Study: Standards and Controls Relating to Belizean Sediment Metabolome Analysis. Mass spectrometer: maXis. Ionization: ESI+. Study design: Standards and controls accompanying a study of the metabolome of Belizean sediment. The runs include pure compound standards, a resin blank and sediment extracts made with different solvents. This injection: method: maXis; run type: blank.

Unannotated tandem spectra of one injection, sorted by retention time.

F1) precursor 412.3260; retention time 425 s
strong (>30%): 395.2980 412.3274
medium (5-30%): 87.0418 89.0602 119.0867 133.0886 177.1126 194.1164 231.0831 245.2109 265.1579 283.1718 396.3071 397.3051

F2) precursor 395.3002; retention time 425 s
strong (>30%): 89.0596 133.0896 177.1109 201.1836 395.3037
medium (5-30%): 113.1295 157.1600 185.1719 245.2213 307.2505 355.1153 359.2310 379.2737 379.9829

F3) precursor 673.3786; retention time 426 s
strong (>30%): 177.0842 207.0999 283.1517 359.2042 673.3774
medium (5-30%): 209.1133 284.1580 289.0442 377.0453 393.2478 494.0659 547.8268 631.2848 643.8366

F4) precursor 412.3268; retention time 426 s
strong (>30%): 395.3000
medium (5-30%): 89.0571 133.0842 177.1113 245.2116 283.1684 396.3039 397.2987 412.3273
weak (<5%): 201.1838 309.0269 375.1378 378.2660 385.2912

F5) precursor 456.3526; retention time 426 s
strong (>30%): 439.3240 456.3545
medium (5-30%): 89.0583 133.0838 177.1096 201.1887 269.9833 327.2040 337.1168 355.1202 373.1490 391.1424 427.0283 440.3301

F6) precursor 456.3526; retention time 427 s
strong (>30%): 133.0843 439.3253 456.3531
medium (5-30%): 89.0573 177.1118 201.1852 245.2066 327.2029 391.1489 414.1607 440.3265 441.3379
weak (<5%): 254.9931 355.1268

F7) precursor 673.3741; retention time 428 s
strong (>30%): 177.0886 207.0990 283.1509 359.2072
medium (5-30%): 200.0743 255.0597 284.1548 360.2029 388.3347 477.0956 513.0583 568.3203 572.0999 630.2821

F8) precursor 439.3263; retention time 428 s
strong (>30%): 89.0567 133.0843 177.1142 201.1894 245.2104 327.1972 391.1465 439.3275
medium (5-30%): 113.1305 185.1545 283.1803 321.2641 373.1349 414.1702

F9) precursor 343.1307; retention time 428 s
strong (>30%): 343.1299
medium (5-30%): 97.1047 149.0965 157.1030 176.0699 176.9772 291.0876 299.1732 300.1774 301.1597 306.2391 309.0906 317.1835 318.1764

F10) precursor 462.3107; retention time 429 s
strong (>30%): 391.1472 414.1597 462.3117
medium (5-30%): 177.0883 273.0084 355.1208 373.1326 392.1481 409.1566 410.1619 415.1595 419.1421 432.1722 437.1709

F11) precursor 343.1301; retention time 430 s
strong (>30%): 343.1308
medium (5-30%): 120.0904 121.1021 149.0923 154.0502 178.0206 194.0802 236.9958 299.1686 300.1653 318.1789 318.9607 325.2323
weak (<5%): 166.1182

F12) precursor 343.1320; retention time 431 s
strong (>30%): 343.1321
medium (5-30%): 109.1059 119.0869 149.0243 160.9839 189.1170 198.0823 201.0540 211.1763 292.0844 315.1106 318.1524 318.1772 325.2780
